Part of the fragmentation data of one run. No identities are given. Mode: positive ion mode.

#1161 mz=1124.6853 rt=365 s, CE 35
863.5419 [19] 864.5592 [12] 899.6605 [10] 949.5763 [13] 994.7363 [32] 995.7308 [52] 1038.6487 [39] 1062.6143 [16]
1065.6404 [395] 1066.6399 [1000] 1067.6014 [24] 1095.8589 [14] 1096.6633 [26] 1105.7954 [116] 1106.6836 [242]

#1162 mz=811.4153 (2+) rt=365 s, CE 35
308.1981 [30] 456.2040 [19] 538.4337 [22] 555.3348 [21] 626.4003 [12] 666.0552 [118] 666.9790 [30] 671.1920 [17]
680.0751 [500] 680.9871 [96] 713.9119 [13] 722.6633 [133] 723.4522 [22] 727.7635 [42] 728.4905 [25] 736.6157 [1000]
737.4549 [226] 780.4597 [18] 787.8384 [72] 788.5380 [143] 792.8097 [25] 793.7050 [78] 794.6447 [19] 801.3615 [23]
802.1166 [44] 994.4194 [41] 995.5276 [24] 1037.6217 [12] 1065.4832 [75] 1066.4966 [46] 1067.4585 [19] 1164.5388 [145]
1165.5305 [120] 1166.4946 [39] 1221.6199 [49] 1222.5784 [41]

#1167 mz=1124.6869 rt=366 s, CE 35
863.5060 [16] 864.5361 [22] 899.6466 [15] 949.5787 [13] 994.5602 [32] 995.6776 [77] 1037.6727 [23] 1038.6624 [38]
1062.6328 [14] 1065.6549 [447] 1066.6389 [1000] 1067.5876 [24] 1095.6884 [15] 1096.6738 [39] 1105.6440 [92] 1106.6359 [244]

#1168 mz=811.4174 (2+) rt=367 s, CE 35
308.2441 [53] 439.3280 [31] 456.2160 [24] 538.2209 [34] 657.6235 [26] 665.7424 [110] 666.4071 [103] 667.0692 [30]
671.2866 [34] 680.0733 [812] 680.9412 [184] 722.6404 [196] 723.6000 [51] 727.6860 [62] 728.5726 [50] 736.3155 [946]
737.0075 [1000] 738.0078 [43] 780.4576 [26] 787.7802 [154] 788.5341 [228] 793.2067 [121] 793.9242 [35] 794.5274 [29]
802.1685 [82] 994.3943 [38] 995.4836 [46] 1065.5095 [141] 1066.5254 [69] 1067.5443 [29] 1164.5385 [280] 1165.5565 [180]
1166.5693 [67] 1221.5647 [90] 1222.5852 [87] 1223.5583 [31]

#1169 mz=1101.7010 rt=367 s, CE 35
339.2743 [52] 357.0299 [25] 372.2507 [20] 391.3311 [20] 485.2401 [158] 486.2453 [83] 504.3028 [38] 514.2809 [23]
518.1668 [12] 536.1686 [17] 598.3651 [22] 607.4180 [62] 619.3423 [22] 632.3149 [35] 637.2181 [17] 647.3032 [292]
665.2510 [1000] 712.4427 [14] 745.1462 [28] 746.1514 [10] 778.3182 [13] 833.3341 [15] 834.4424 [11] 859.2006 [10]
873.4170 [16] 874.2598 [11] 875.3623 [18] 891.3737 [86] 892.4762 [79] 970.4142 [54] 988.4316 [54] 1043.3533 [193]
1073.3943 [13] 1083.5059 [292]

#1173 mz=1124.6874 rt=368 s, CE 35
863.4934 [28] 864.4559 [16] 898.5692 [16] 899.5323 [15] 994.5874 [67] 995.6600 [73] 1037.6016 [31] 1038.6704 [36]
1061.6301 [12] 1062.7517 [14] 1065.6658 [860] 1066.6528 [1000] 1067.5610 [18] 1095.6516 [31] 1096.6345 [40] 1105.6937 [199]
1106.6440 [262]

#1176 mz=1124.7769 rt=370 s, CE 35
864.6147 [14] 995.6106 [57] 1038.5730 [29] 1062.6138 [11] 1066.5079 [1000] 1067.6625 [67] 1096.6870 [34] 1106.6177 [261]
1107.6022 [17]

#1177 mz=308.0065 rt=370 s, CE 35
175.0009 [104] 180.1195 [39] 201.9775 [284] 208.0770 [67] 209.1196 [85] 216.1183 [14] 222.9670 [23] 244.0566 [781]
245.1268 [127] 265.9244 [518] 280.0731 [1000]

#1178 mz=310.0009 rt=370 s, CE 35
175.0271 [24] 177.0920 [70] 180.1057 [20] 182.1331 [13] 202.0441 [75] 203.9612 [220] 208.1399 [54] 209.1117 [44]
210.2089 [26] 211.1321 [19] 216.1918 [15] 218.0736 [24] 225.0440 [15] 239.8556 [15] 244.0826 [273] 245.1099 [48]
246.0131 [491] 247.0624 [105] 267.9983 [343] 282.0120 [1000] 291.2257 [37] 292.2574 [39]

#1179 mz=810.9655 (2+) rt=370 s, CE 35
308.2677 [27] 439.3079 [16] 456.2266 [16] 538.3174 [24] 555.5054 [23] 609.3332 [26] 666.0132 [128] 666.7663 [29]
680.1191 [453] 681.0157 [42] 722.5812 [168] 727.8475 [29] 736.5803 [1000] 737.3538 [170] 740.7271 [18] 745.3148 [20]
764.1306 [20] 773.6533 [27] 778.9105 [23] 780.5759 [15] 788.0451 [186] 788.8419 [43] 793.1799 [74] 794.0896 [23]
801.4108 [52] 994.3889 [53] 995.3655 [16] 1065.4722 [81] 1066.6403 [42] 1137.7623 [18] 1164.5367 [132] 1165.5171 [118]
1166.6626 [16] 1221.5081 [54] 1222.6042 [23] 1359.7816 [18]

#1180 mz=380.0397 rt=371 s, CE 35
290.1733 [11] 311.9535 [1000]

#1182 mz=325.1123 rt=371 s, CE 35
127.1175 [78] 145.0933 [95] 163.0181 [135] 192.9426 [11] 199.0290 [20] 211.0063 [15] 216.9203 [32] 222.9843 [42]
229.1416 [18] 241.0854 [13] 247.0895 [45] 253.0145 [112] 258.8452 [182] 269.3148 [11] 270.9702 [296] 288.2356 [131]
288.8795 [1000] 307.0333 [70]

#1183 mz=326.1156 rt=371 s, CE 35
127.0465 [33] 128.1253 [32] 144.9975 [63] 146.0208 [50] 162.9006 [69] 163.9616 [63] 200.1516 [21] 212.0850 [16]
217.8965 [23] 224.0339 [21] 230.1428 [19] 248.1664 [27] 254.0333 [82] 259.1137 [32] 259.8191 [119] 264.1515 [19]
268.1228 [26] 269.2212 [181] 272.0521 [252] 282.0981 [253] 288.2643 [18] 289.1396 [117] 289.8329 [1000] 307.9716 [62]

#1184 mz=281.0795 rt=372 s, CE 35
152.1104 [53] 217.0432 [1000]

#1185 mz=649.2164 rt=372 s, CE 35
307.1384 [890] 325.0844 [501] 335.0800 [871] 389.2354 [1000] 622.5057 [654]

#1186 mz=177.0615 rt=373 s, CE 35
61.0914 [261] 134.0897 [1000]

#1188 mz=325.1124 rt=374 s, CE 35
127.0885 [82] 144.9644 [88] 163.0257 [165] 192.9838 [15] 199.0759 [20] 216.8801 [25] 223.1041 [26] 229.0977 [17]
235.1817 [11] 241.0422 [13] 247.1671 [40] 253.0766 [116] 258.2518 [26] 258.8792 [141] 268.1378 [19] 269.2286 [14]
270.9801 [262] 288.1617 [182] 288.8774 [1000] 307.0358 [94]

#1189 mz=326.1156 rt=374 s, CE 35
127.1323 [21] 128.0850 [46] 144.9590 [56] 145.9926 [31] 162.9958 [70] 164.0700 [56] 200.0800 [11] 218.0257 [27]
224.1108 [16] 241.9867 [23] 248.1627 [30] 254.0035 [76] 259.0677 [57] 260.0881 [59] 261.9227 [11] 269.2608 [74]
272.0353 [187] 281.9833 [173] 289.7787 [1000] 308.0872 [82]

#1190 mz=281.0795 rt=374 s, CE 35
152.1579 [56] 217.0905 [1000]

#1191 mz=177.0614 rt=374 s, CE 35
61.1017 [241] 134.0217 [1000]

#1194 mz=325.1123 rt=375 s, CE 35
127.1395 [73] 145.1239 [81] 162.9512 [121] 192.9660 [13] 199.1712 [19] 211.0415 [15] 216.9088 [31] 223.0373 [49]
229.1233 [17] 235.1366 [10] 247.1450 [40] 252.9441 [82] 258.7830 [148] 268.2665 [35] 269.3139 [12] 270.9757 [288]
287.2805 [21] 288.1513 [105] 288.8438 [1000] 307.0733 [74]

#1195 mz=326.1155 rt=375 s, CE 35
127.1152 [34] 128.1181 [46] 145.0035 [40] 146.1415 [28] 163.0219 [68] 164.0449 [80] 200.1151 [10] 217.8685 [20]
224.0833 [21] 230.2505 [11] 248.0823 [32] 253.9280 [120] 259.1459 [56] 259.9625 [135] 268.3089 [35] 269.2875 [129]
270.1604 [48] 272.0458 [276] 282.0751 [228] 283.1465 [11] 287.9936 [19] 289.7407 [1000] 308.1341 [69]

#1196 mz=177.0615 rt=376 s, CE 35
61.1144 [264] 134.1528 [1000]

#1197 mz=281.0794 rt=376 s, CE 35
152.0863 [61] 217.0552 [1000]

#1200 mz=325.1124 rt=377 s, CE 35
127.0642 [71] 145.1122 [82] 163.0268 [154] 192.9726 [13] 198.9854 [24] 211.0150 [12] 217.0369 [32] 223.1543 [25]
229.0973 [25] 241.0181 [14] 247.0301 [47] 253.1610 [87] 258.1352 [34] 258.9668 [141] 268.1617 [40] 269.2176 [18]
270.9887 [272] 286.9933 [22] 288.0450 [114] 288.8123 [1000] 307.0027 [76]

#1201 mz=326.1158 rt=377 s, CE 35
127.0965 [40] 128.1254 [26] 144.9893 [44] 146.1170 [31] 162.9350 [55] 164.1259 [56] 200.0509 [27] 212.0481 [16]
217.9544 [14] 224.2623 [20] 230.0658 [18] 247.9791 [29] 254.1617 [68] 259.9858 [77] 268.0523 [14] 269.3078 [107]
270.2534 [53] 272.1113 [269] 282.0954 [161] 287.8960 [12] 289.7928 [1000] 308.0641 [60]

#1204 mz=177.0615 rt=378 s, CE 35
61.1167 [253] 134.0224 [1000]

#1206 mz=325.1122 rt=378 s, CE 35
97.1034 [14] 127.0898 [81] 145.0485 [89] 163.0122 [156] 192.9080 [15] 199.1589 [13] 211.0773 [14] 217.0836 [33]
223.0262 [32] 229.1085 [17] 247.1251 [48] 253.0087 [120] 257.7656 [15] 258.9233 [130] 268.2495 [40] 269.2172 [30]
270.9948 [328] 288.1115 [164] 288.9009 [1000] 306.9390 [80]

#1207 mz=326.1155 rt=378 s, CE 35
145.0337 [29] 146.1431 [49] 163.0242 [68] 164.0700 [76] 224.0782 [19] 226.0270 [14] 230.1049 [11] 236.1147 [17]
253.9907 [94] 258.7928 [13] 260.1414 [77] 268.1812 [253] 269.1744 [1000] 270.2548 [198] 272.0071 [253] 282.1302 [289]
283.2178 [28] 289.1310 [164] 289.8708 [667] 298.1758 [10] 308.0795 [115]

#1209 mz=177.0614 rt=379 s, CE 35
61.1034 [267] 134.0439 [1000]

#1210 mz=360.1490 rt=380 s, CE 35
127.1128 [15] 145.0570 [24] 162.9638 [37] 180.1529 [63] 198.0224 [46] 258.9049 [19] 288.3528 [25] 289.0114 [84]
306.8207 [31] 324.8127 [1000] 341.9651 [54] 342.7876 [152]

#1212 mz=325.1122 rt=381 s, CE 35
127.1006 [87] 145.0922 [98] 163.0604 [168] 199.2010 [20] 211.0378 [10] 216.9635 [32] 222.9875 [43] 229.0942 [18]
235.1671 [10] 247.1577 [35] 252.9647 [138] 257.9908 [23] 258.9495 [175] 268.1833 [128] 269.2220 [58] 270.9598 [342]
288.2299 [323] 288.8856 [1000] 307.0071 [93]

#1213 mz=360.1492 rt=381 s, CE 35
145.0048 [27] 163.0366 [38] 180.1286 [79] 198.0711 [35] 258.7426 [41] 276.7528 [24] 288.3594 [35] 289.0741 [91]
306.3022 [14] 307.0489 [37] 324.2323 [130] 325.0109 [1000] 342.2566 [122] 342.9116 [228]

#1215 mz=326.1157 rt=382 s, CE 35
119.9698 [20] 122.9937 [22] 128.1294 [35] 130.1582 [15] 145.1201 [25] 146.1096 [35] 164.1209 [14] 204.9336 [10]
212.0699 [62] 213.2346 [59] 215.1995 [16] 228.2646 [23] 230.1585 [10] 233.1246 [43] 241.9509 [10] 253.9863 [82]
268.2520 [219] 269.1302 [1000] 270.2575 [320] 272.1066 [76] 282.1312 [334] 283.3214 [51] 289.7900 [341] 298.1080 [36]
308.0587 [105] 309.3245 [14]

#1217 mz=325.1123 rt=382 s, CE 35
127.0789 [104] 145.1573 [106] 163.1279 [182] 192.8111 [12] 199.1152 [24] 211.0098 [16] 217.0263 [33] 223.1012 [39]
229.1293 [20] 247.1000 [46] 253.0731 [125] 258.3206 [90] 259.0244 [131] 268.1718 [230] 269.2056 [110] 270.9937 [346]
286.9530 [10] 288.3421 [329] 288.9451 [1000] 307.1664 [84]

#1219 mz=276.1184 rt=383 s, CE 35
130.0714 [297] 147.0763 [1000] 259.1432 [19]

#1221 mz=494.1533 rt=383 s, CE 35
152.0860 [1000] 313.7555 [52] 330.8399 [16] 331.7654 [61] 475.8477 [11]

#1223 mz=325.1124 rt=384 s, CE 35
127.1576 [101] 145.1105 [122] 162.9335 [207] 192.8788 [21] 199.1345 [16] 210.9790 [15] 216.9067 [19] 223.1641 [40]
229.0428 [24] 235.0987 [12] 241.1247 [12] 247.0465 [51] 253.0144 [124] 258.1972 [15] 258.9650 [188] 268.1604 [250]
269.1955 [120] 270.9507 [333] 286.7480 [17] 288.2804 [272] 288.9726 [1000] 307.0413 [107]

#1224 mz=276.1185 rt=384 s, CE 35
84.1246 [14] 101.2119 [11] 130.1121 [302] 147.1089 [1000] 259.1644 [25]

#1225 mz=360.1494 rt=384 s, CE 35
127.1482 [42] 145.0416 [34] 162.9169 [49] 180.0301 [63] 198.1316 [55] 277.0932 [14] 289.0597 [134] 306.1873 [27]
306.9885 [83] 324.0712 [97] 324.8109 [1000] 342.6983 [601]

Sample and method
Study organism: Brassica oleracea var. capitata
Instrument: LTQ-FT (Thermo Fisher Scientific)
This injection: organism: Brassica oleracea var. capitata; tissue: leaf; cultivar: T-767
Study: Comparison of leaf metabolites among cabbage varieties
